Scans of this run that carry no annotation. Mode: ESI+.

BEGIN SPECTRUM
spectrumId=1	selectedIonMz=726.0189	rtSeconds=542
(117.093,100)
(166.091,44)
(175.133,39)
(185.119,39)
(233.174,46)
(313.196,31)
(331.204,46)
(371.243,32)
(545.362,41)
(563.380,32)
END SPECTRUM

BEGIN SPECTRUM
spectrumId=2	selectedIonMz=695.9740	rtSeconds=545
(87.047,100)
(117.091,36)
(157.126,37)
(175.131,48)
(203.130,92)
(233.171,35)
(261.167,42)
(299.060,37)
(675.452,74)
(675.958,45)
END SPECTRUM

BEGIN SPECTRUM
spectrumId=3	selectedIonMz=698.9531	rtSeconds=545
(87.046,14)
(223.064,10)
(285.011,10)
(299.062,14)
(355.070,21)
(359.026,8)
(371.103,9)
(675.445,12)
(676.453,7)
(698.953,100)
END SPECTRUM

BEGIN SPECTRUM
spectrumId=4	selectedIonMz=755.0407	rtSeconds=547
(99.084,24)
(117.092,100)
(175.132,67)
(195.003,28)
(233.177,35)
(244.163,19)
(313.194,27)
(565.518,23)
(566.515,28)
(603.412,20)
END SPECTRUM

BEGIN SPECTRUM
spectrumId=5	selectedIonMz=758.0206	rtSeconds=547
(117.092,8)
(175.133,16)
(195.003,39)
(233.178,7)
(371.242,5)
(389.253,5)
(565.517,9)
(756.011,5)
(756.512,12)
(758.021,100)
END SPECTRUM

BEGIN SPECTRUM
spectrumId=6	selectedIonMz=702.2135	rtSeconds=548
(223.063,52)
(225.043,23)
(285.010,33)
(299.062,57)
(355.070,100)
(356.070,44)
(359.029,55)
(371.102,31)
(372.099,20)
(429.089,20)
END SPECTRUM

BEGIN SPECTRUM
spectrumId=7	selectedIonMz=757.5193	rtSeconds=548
(117.093,18)
(175.135,8)
(186.126,7)
(195.005,30)
(233.173,14)
(389.253,7)
(565.521,11)
(566.520,10)
(733.990,7)
(757.521,100)
END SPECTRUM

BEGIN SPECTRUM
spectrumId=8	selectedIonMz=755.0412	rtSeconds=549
(115.073,55)
(117.091,98)
(175.133,100)
(195.003,59)
(233.173,63)
(291.219,34)
(507.335,35)
(565.513,80)
(621.412,40)
(737.500,38)
END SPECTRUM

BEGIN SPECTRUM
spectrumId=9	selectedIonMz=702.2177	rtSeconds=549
(223.066,45)
(225.045,27)
(285.012,37)
(299.065,71)
(300.065,27)
(341.019,21)
(355.071,100)
(356.073,35)
(359.029,55)
(698.955,20)
END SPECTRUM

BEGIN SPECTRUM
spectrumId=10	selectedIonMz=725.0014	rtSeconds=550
(87.046,100)
(117.091,64)
(145.084,47)
(175.133,61)
(200.124,60)
(203.128,76)
(215.166,39)
(233.175,61)
(261.167,44)
(704.469,56)
END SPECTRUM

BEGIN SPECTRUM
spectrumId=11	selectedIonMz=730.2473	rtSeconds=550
(87.046,6)
(145.086,6)
(675.953,5)
(676.454,5)
(704.470,9)
(704.975,17)
(705.486,7)
(727.475,100)
(727.978,90)
(728.477,42)
END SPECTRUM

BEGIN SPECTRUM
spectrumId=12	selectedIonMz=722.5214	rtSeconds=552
(87.047,75)
(145.096,27)
(175.135,48)
(203.130,100)
(229.145,31)
(233.176,28)
(261.173,36)
(341.198,48)
(417.249,32)
(475.294,28)
END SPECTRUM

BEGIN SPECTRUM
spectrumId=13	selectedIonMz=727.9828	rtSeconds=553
(87.048,16)
(157.125,5)
(203.131,9)
(261.176,6)
(475.295,9)
(589.367,6)
(704.474,16)
(704.981,8)
(705.494,6)
(727.984,100)
END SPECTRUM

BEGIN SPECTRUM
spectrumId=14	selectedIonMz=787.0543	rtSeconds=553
(115.077,8)
(117.094,25)
(118.097,10)
(175.136,14)
(233.179,14)
(313.204,7)
(389.256,7)
(505.344,9)
(737.543,8)
(787.052,100)
END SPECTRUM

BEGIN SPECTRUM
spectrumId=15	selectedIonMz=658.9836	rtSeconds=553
(99.083,61)
(100.085,65)
(157.125,59)
(176.072,59)
(310.979,62)
(486.309,64)
(640.438,62)
(643.457,57)
(656.432,57)
(656.944,100)
END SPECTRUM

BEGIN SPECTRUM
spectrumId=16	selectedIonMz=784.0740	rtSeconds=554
(117.094,99)
(175.134,100)
(185.117,32)
(186.125,46)
(233.177,63)
(291.215,39)
(371.242,35)
(563.383,36)
(737.519,39)
(781.502,27)
END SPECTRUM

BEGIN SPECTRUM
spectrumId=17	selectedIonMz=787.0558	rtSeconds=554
(117.093,20)
(175.137,10)
(186.127,7)
(215.149,6)
(233.176,5)
(313.204,5)
(505.340,6)
(677.463,4)
(785.540,12)
(787.053,100)
END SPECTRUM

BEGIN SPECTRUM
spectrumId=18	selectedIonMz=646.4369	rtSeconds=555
(157.123,19)
(233.179,12)
(429.285,17)
(487.331,14)
(594.408,22)
(604.411,13)
(623.930,13)
(624.439,16)
(644.667,15)
(646.437,100)
END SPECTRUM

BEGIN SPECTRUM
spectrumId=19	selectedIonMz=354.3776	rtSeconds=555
(144.141,2)
(284.299,41)
(285.303,9)
(354.378,100)
END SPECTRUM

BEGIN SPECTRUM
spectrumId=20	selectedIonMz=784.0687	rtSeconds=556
(115.075,57)
(117.094,100)
(157.103,38)
(175.136,80)
(186.128,82)
(233.178,51)
(256.159,34)
(313.204,39)
(621.417,50)
(782.510,36)
END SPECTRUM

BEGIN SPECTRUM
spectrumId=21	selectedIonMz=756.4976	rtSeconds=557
(87.047,15)
(195.005,7)
(203.131,5)
(319.217,4)
(359.204,6)
(516.326,5)
(565.526,6)
(649.428,4)
(733.490,9)
(756.500,100)
END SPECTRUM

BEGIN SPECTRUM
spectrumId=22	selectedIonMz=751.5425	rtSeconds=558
(87.047,100)
(101.101,19)
(117.094,72)
(145.086,28)
(175.136,23)
(203.132,70)
(233.176,22)
(399.233,25)
(417.249,35)
(565.526,19)
END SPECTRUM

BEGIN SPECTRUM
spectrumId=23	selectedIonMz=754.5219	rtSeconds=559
(87.046,100)
(117.093,67)
(200.123,56)
(203.128,35)
(341.198,34)
(533.334,35)
(565.519,56)
(566.519,44)
(707.462,34)
(708.467,43)
END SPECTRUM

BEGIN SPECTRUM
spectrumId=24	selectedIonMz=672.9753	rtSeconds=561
(157.122,100)
(177.117,51)
(233.178,40)
(346.803,44)
(652.440,52)
(652.948,68)
(653.450,49)
(669.436,40)
(669.928,59)
(670.427,59)
END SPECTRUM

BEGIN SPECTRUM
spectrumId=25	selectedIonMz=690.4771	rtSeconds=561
(86.098,10)
(134.090,7)
(146.914,7)
(157.122,10)
(163.075,7)
(386.072,8)
(429.287,7)
(669.477,8)
(682.616,9)
(690.477,100)
END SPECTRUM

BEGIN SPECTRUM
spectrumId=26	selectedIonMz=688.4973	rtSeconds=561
(157.123,100)
(169.059,39)
(190.908,73)
(205.104,39)
(233.194,41)
(259.955,38)
(429.278,49)
(430.292,38)
(469.311,49)
(686.525,38)
END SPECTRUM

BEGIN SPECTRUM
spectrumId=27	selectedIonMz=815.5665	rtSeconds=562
(115.082,6)
(117.093,20)
(175.136,12)
(186.124,28)
(233.176,20)
(313.202,8)
(331.222,6)
(545.357,5)
(679.461,9)
(815.566,100)
END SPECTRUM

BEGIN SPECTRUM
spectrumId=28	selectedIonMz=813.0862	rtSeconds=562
(115.079,27)
(117.093,49)
(157.098,19)
(175.134,100)
(186.124,66)
(233.177,82)
(255.158,18)
(291.223,24)
(331.215,21)
(505.336,32)
END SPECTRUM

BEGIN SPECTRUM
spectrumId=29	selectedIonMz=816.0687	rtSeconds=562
(115.076,7)
(117.091,15)
(175.133,13)
(176.136,11)
(186.125,8)
(233.175,9)
(291.218,10)
(331.209,9)
(814.548,14)
(816.068,100)
END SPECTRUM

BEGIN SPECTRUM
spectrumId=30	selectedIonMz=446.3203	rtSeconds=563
(105.071,66)
(119.087,74)
(143.085,59)
(147.084,73)
(157.102,100)
(159.118,66)
(183.122,51)
(224.152,53)
(341.197,53)
(399.240,97)
END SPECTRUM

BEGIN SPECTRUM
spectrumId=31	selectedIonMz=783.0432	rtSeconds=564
(87.046,96)
(117.093,35)
(175.135,47)
(200.124,30)
(203.130,100)
(233.173,45)
(261.172,38)
(417.244,42)
(533.341,32)
(762.509,48)
END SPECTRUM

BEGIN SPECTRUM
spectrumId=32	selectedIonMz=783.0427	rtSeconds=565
(87.046,100)
(117.092,49)
(145.086,34)
(203.128,98)
(233.175,31)
(261.168,25)
(313.202,26)
(399.237,31)
(417.242,51)
(763.027,37)
END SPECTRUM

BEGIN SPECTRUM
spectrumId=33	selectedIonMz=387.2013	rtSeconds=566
(88.046,13)
(112.115,13)
(122.075,13)
(210.065,13)
(244.014,12)
(284.814,14)
(341.193,27)
(385.258,44)
(385.346,13)
(387.199,100)
END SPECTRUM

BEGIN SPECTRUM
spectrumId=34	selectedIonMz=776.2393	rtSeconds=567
(223.064,37)
(285.012,35)
(299.065,40)
(355.072,100)
(356.071,34)
(357.068,25)
(359.030,46)
(360.029,20)
(371.103,37)
(429.092,24)
END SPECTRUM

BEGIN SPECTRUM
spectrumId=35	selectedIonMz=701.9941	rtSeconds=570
(117.095,24)
(157.123,100)
(215.162,26)
(233.175,23)
(284.815,24)
(417.258,25)
(681.465,28)
(698.449,29)
(698.952,36)
(699.477,37)
END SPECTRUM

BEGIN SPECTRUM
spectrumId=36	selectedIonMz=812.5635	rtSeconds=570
(87.046,100)
(117.090,34)
(145.087,69)
(200.122,48)
(203.129,68)
(261.169,51)
(319.209,40)
(417.249,33)
(515.323,38)
(792.529,41)
END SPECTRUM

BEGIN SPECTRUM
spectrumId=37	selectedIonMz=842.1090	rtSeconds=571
(108.095,38)
(117.093,100)
(118.096,55)
(157.128,60)
(175.134,93)
(176.139,52)
(186.125,40)
(233.177,63)
(389.251,45)
(815.039,57)
END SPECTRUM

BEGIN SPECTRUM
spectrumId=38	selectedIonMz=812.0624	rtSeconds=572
(87.046,100)
(117.094,24)
(145.086,37)
(157.121,17)
(200.123,36)
(203.129,65)
(231.164,19)
(233.176,30)
(475.290,18)
(573.367,22)
END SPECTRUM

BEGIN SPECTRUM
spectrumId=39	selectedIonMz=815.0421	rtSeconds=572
(87.046,19)
(186.123,10)
(200.125,11)
(203.131,15)
(229.145,8)
(261.174,11)
(341.196,9)
(649.419,7)
(765.510,8)
(815.042,100)
END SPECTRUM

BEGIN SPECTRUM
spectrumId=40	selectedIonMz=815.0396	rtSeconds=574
(87.047,24)
(88.048,8)
(203.129,26)
(210.021,9)
(229.141,10)
(287.693,8)
(515.326,9)
(666.763,10)
(812.477,10)
(815.042,100)
END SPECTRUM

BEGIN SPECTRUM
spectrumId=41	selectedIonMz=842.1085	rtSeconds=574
(117.092,97)
(148.945,59)
(175.134,74)
(229.141,51)
(233.171,100)
(245.168,48)
(273.191,53)
(291.221,75)
(389.263,48)
(390.259,56)
END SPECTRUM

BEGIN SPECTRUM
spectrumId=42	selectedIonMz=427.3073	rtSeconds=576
(90.978,9)
(120.988,7)
(200.864,6)
(217.080,9)
(223.141,9)
(311.100,8)
(371.159,6)
(425.155,6)
(425.357,8)
(427.303,100)
END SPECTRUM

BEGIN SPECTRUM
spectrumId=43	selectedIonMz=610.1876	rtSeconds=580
(149.044,19)
(167.055,22)
(221.086,20)
(239.096,61)
(285.012,44)
(299.064,41)
(355.072,100)
(356.072,43)
(357.069,16)
(418.995,24)
END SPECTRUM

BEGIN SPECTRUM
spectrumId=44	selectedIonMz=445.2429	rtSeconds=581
(162.915,11)
(167.058,16)
(184.891,11)
(341.197,14)
(342.193,13)
(343.000,11)
(399.235,20)
(443.302,11)
(443.345,21)
(445.245,100)
END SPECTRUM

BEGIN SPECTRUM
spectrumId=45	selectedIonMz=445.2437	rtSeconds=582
(104.008,16)
(109.028,16)
(142.137,18)
(184.886,14)
(399.238,62)
(400.246,16)
(443.263,18)
(443.301,17)
(443.334,48)
(445.244,100)
END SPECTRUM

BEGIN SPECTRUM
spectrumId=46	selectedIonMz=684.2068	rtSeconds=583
(167.056,46)
(225.044,72)
(239.097,50)
(299.065,45)
(355.072,82)
(356.073,46)
(359.032,100)
(360.030,58)
(429.089,77)
(430.091,34)
END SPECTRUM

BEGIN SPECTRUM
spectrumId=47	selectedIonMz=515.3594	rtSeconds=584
(162.053,18)
(164.910,15)
(185.911,13)
(218.048,15)
(287.002,17)
(297.953,14)
(299.888,13)
(373.804,14)
(470.319,14)
(515.358,100)
END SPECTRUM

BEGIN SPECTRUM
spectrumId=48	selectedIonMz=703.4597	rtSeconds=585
(87.045,7)
(119.084,6)
(191.031,7)
(233.186,6)
(337.178,8)
(341.231,6)
(419.189,8)
(539.330,7)
(626.544,6)
(703.458,100)
END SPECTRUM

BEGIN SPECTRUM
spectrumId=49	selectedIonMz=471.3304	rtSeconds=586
(129.080,10)
(242.282,8)
(327.136,10)
(327.319,9)
(425.300,9)
(427.297,15)
(469.335,13)
(469.384,14)
(469.439,9)
(471.333,100)
END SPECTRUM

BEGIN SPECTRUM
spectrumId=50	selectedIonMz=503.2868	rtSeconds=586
(109.024,9)
(123.078,10)
(206.899,10)
(331.215,13)
(392.079,9)
(432.972,10)
(457.277,23)
(501.344,12)
(501.514,17)
(503.283,100)
END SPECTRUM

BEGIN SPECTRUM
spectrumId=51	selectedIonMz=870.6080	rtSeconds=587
(87.047,95)
(145.090,34)
(175.135,50)
(203.129,100)
(229.141,33)
(261.174,45)
(341.190,45)
(359.209,37)
(417.246,55)
(515.308,42)
END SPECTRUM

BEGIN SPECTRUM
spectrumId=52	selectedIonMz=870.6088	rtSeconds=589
(87.045,100)
(117.091,27)
(145.086,47)
(200.121,41)
(203.131,38)
(229.141,51)
(261.172,30)
(359.198,35)
(417.238,35)
(850.102,61)
END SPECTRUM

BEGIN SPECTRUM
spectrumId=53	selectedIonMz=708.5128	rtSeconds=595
(439.205,18)
(495.268,84)
(496.272,19)
(551.328,83)
(552.332,35)
(607.391,100)
(608.397,53)
(663.455,73)
(664.460,38)
(665.458,10)
END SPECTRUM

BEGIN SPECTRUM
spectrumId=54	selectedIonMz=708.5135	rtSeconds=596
(439.202,18)
(495.265,91)
(496.268,32)
(551.329,94)
(552.333,38)
(607.391,100)
(608.393,38)
(609.395,13)
(663.455,71)
(664.460,42)
END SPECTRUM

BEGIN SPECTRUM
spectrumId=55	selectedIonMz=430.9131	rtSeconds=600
(90.977,81)
(91.980,20)
(158.962,100)
(162.053,16)
(226.948,36)
(268.061,31)
(278.125,15)
(293.054,32)
(350.112,16)
(391.139,20)
END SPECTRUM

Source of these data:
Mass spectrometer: maxis
Study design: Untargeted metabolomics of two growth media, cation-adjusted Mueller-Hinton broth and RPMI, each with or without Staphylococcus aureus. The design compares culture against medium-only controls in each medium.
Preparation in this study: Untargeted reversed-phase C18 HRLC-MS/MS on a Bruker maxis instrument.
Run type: medium control
Medium: RPMI
Dataset: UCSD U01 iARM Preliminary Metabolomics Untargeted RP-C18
